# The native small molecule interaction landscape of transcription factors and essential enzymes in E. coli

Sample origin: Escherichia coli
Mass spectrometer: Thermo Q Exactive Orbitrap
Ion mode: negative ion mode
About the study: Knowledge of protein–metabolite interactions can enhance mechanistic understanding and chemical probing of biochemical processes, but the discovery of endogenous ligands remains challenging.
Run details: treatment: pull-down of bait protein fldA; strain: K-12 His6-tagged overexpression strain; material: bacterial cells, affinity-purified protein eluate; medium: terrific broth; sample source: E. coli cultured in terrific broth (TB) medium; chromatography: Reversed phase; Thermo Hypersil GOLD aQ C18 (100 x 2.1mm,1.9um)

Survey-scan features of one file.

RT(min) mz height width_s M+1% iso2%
6.02 271.191 3.9e4 13 - -
6.02 250.144 1.8e4 29 - -
6.04 212.834 2.0e4 44 - -
6.04 127.014 1.7e4 20 - -
6.04 281.139 1.6e4 9 - -
6.06 173.956 1.2e5 172 - -
6.06 125.899 7.2e4 15 - -
6.06 135.029 6.4e4 221 - -
6.06 163.024 4.0e4 164 - -
6.06 175.086 2.0e4 9 - -
6.06 133.065 1.8e4 14 - -
6.06 391.197 1.6e4 13 - -
6.06 205.034 1.6e4 16 - -
6.06 227.055 1.5e4 11 - -
6.08 155.946 5.5e4 195 - -
6.08 158.992 2.1e4 30 - -
6.10 207.050 2.3e4 192 - -
6.10 433.244 1.7e4 15 - -
6.12 118.997 3.5e4 63 - -
6.12 298.943 2.9e4 20 - -
6.12 204.087 1.7e4 14 - -
6.12 194.988 1.5e4 14 - -
6.14 191.055 4.4e4 234 - -
6.14 208.934 3.8e4 67 - -
6.14 313.931 3.7e4 36 - -
6.14 293.124 2.1e4 25 - -
6.14 221.081 1.9e4 6 - -
6.16 230.985 1.0e5 13 - -
6.16 127.002 2.0e4 53 - -
6.19 270.207 6.2e4 6 - -
6.19 112.998 3.3e4 346 - -
6.19 134.046 2.6e4 259 - -
6.19 195.050 2.4e4 123 - -
6.19 128.070 2.3e4 296 - -
6.19 162.048 1.9e4 19 - -
6.19 130.991 1.9e4 15 - -
6.21 230.945 1.8e4 18 - -
6.21 236.886 1.7e4 6 - -
6.23 191.019 7.2e4 30 - -
6.23 327.181 7.1e4 10 - -
6.23 297.170 3.6e4 60 - -
6.23 175.024 3.4e4 197 - -
6.23 176.935 2.6e4 18 - -
6.23 295.155 2.5e4 5 - -
6.23 165.003 2.4e4 166 - -
6.25 235.953 8.6e4 39 - -
6.25 196.894 5.9e4 18 - -
6.25 130.086 5.4e4 236 - -
6.25 171.977 3.1e4 165 - -
6.25 179.034 2.4e4 246 - -
6.25 157.013 2.0e4 27 - -
6.25 196.884 1.9e4 9 - -
6.25 195.029 1.6e4 9 - -
6.27 193.090 1.2e5 5 - -
6.27 112.039 4.2e4 372 - -
6.27 242.103 1.9e4 26 - -
6.29 118.931 1.0e5 72 - -
6.29 125.899 6.2e4 11 - -
6.29 270.904 5.6e4 62 - -
6.29 398.761 5.3e4 57 - -
6.29 290.893 4.7e4 25 - -
6.29 397.762 3.9e4 42 - -
6.29 187.133 3.5e4 122 - -
6.29 394.763 3.2e4 46 - -
6.29 368.870 2.8e4 21 - -
6.29 153.966 2.7e4 195 - -
6.29 292.836 2.6e4 7 - -
6.29 318.801 2.5e4 9 - -
6.29 357.228 2.4e4 11 - -
6.29 152.070 2.3e4 193 - -
6.29 162.018 2.3e4 232 - -
6.29 235.118 2.2e4 219 - -
6.29 150.956 2.2e4 13 - -
6.29 314.033 2.0e4 20 - -
6.29 385.295 1.9e4 6 - -
6.29 315.181 1.8e4 21 - -
6.29 219.050 1.8e4 21 - -
6.29 189.127 1.6e4 11 - -
6.31 400.762 5.5e4 57 - -
6.31 218.852 3.9e4 63 - -
6.31 399.762 2.9e4 31 - -
6.31 261.222 2.5e4 330 - -
6.31 172.974 2.3e4 185 - -
6.31 362.743 2.2e4 24 - -
6.31 402.764 2.2e4 10 - -
6.31 193.034 2.0e4 173 - -
6.31 144.073 1.9e4 278 - -
6.33 236.979 8.3e4 11 - -
6.33 256.846 6.3e4 65 - -
6.33 405.285 2.1e4 26 - -
6.35 242.220 2.7e4 303 - -
6.37 307.154 2.6e4 10 - -
6.37 180.066 2.2e4 50 - -
6.37 212.092 1.9e4 49 - -
6.37 264.820 1.8e4 9 - -
6.39 274.880 7.9e4 41 - -
6.39 241.976 7.1e4 64 - -
6.39 255.196 6.9e4 55 - -
6.39 294.982 4.9e4 15 - -
6.39 369.300 3.9e4 6 - -
6.39 249.149 2.8e4 158 - -
6.39 165.058 2.7e4 38 - -
6.42 125.899 5.7e4 11 - -
6.42 337.796 4.7e4 57 - -
6.42 286.002 4.7e4 66 - -
6.42 339.796 4.0e4 41 - -
6.42 285.207 3.4e4 45 - -
6.42 300.018 3.1e4 54 - -
6.42 396.762 2.5e4 20 - -
6.42 153.018 2.4e4 252 - -
6.44 137.096 2.0e4 29 - -
6.46 338.795 5.1e4 58 - -
6.46 139.002 2.4e4 236 - -
6.48 318.848 2.3e4 31 - -
6.50 236.105 1.0e5 6 - -
6.50 221.154 7.5e4 6 - -
6.50 218.104 7.2e4 10 - -
6.50 225.149 4.7e4 16 - -
6.50 183.138 3.3e4 216 - -
6.50 342.798 2.8e4 29 - -
6.50 195.138 2.7e4 49 - -
6.52 270.888 5.1e4 41 - -
6.52 334.797 4.3e4 52 - -
6.52 341.233 4.2e4 16 - -
6.52 151.987 3.1e4 120 - -
6.52 336.795 2.9e4 36 - -
6.52 262.852 2.7e4 42 - -
6.52 145.031 2.7e4 263 - -
6.52 127.002 2.3e4 22 - -
6.54 295.155 5.5e4 7 - -
6.54 209.154 3.7e4 39 - -
6.54 269.175 2.4e4 91 - -
6.56 147.083 5.5e4 34 - -
6.56 169.998 5.0e4 237 - -
6.56 152.985 3.1e4 64 - -
6.56 209.081 2.4e4 230 - -
6.56 195.065 2.2e4 219 - -
6.56 144.054 1.9e4 12 - -
6.58 262.976 9.0e4 6 - -
6.58 110.023 2.4e4 285 - -
6.58 177.094 2.2e4 25 - -
6.58 325.293 2.1e4 7 - -
6.58 123.080 2.1e4 171 - -
6.60 344.979 1.1e5 11 - -
6.60 280.983 1.1e5 6 - -
6.60 241.038 8.4e4 29 - -
6.60 340.795 6.7e4 56 - -
6.60 241.180 4.0e4 121 - -
6.60 116.961 3.6e4 46 - -
6.60 397.186 3.0e4 17 - -
6.60 177.055 2.2e4 304 - -
6.60 264.820 2.1e4 14 - -
6.60 150.956 1.8e4 7 - -
6.62 411.347 6.1e4 6 - -
6.62 170.995 3.5e4 233 - -
6.62 242.220 2.4e4 7 - -
6.62 224.027 2.2e4 20 - -
6.64 217.180 4.6e4 9 - -
6.64 299.186 2.5e4 76 - -
6.66 301.038 2.7e4 32 - -
6.66 198.149 2.3e4 6 - -
6.66 401.327 2.3e4 14 - -
6.66 315.181 2.2e4 10 - -
6.69 125.899 1.0e5 15 - -
6.69 325.238 4.5e4 7 - -
6.69 146.992 3.2e4 171 - -
6.69 463.290 2.5e4 12 - -
6.69 168.102 2.4e4 14 - -
6.69 150.055 2.3e4 319 - -
6.69 253.082 2.0e4 10 - -
6.71 197.154 5.6e4 9 - -
6.71 214.181 4.1e4 6 - -
6.73 399.275 4.9e4 7 - -
6.73 315.254 4.4e4 11 - -
6.73 187.112 3.8e4 6 - -
6.73 234.157 2.5e4 16 - -
6.73 327.218 2.4e4 15 - -
6.73 157.013 2.1e4 21 - -
6.73 165.091 2.0e4 29 - -
6.75 283.191 3.8e4 84 - -
6.75 122.031 2.2e4 17 - -
6.77 125.899 8.3e4 6 - -
6.77 250.144 6.3e4 7 - -
6.77 394.975 4.0e4 5 - -
6.77 316.779 2.3e4 7 - -
6.77 325.129 2.3e4 12 - -
6.79 179.107 2.4e4 7 - -
6.81 383.280 5.9e4 21 - -
6.81 327.254 3.8e4 9 - -
6.81 270.215 3.5e4 31 - -
6.81 130.058 2.4e4 15 - -
6.83 453.394 4.3e4 6 - -
6.83 431.218 4.2e4 5 - -
6.83 227.985 3.2e4 26 - -
6.85 147.065 2.5e4 10 - -
6.87 177.040 9.6e4 14 - -
6.87 150.008 3.0e4 10 - -
6.89 179.055 1.0e5 11 - -
6.89 555.260 7.0e4 6 - -
6.89 474.966 5.8e4 5 - -
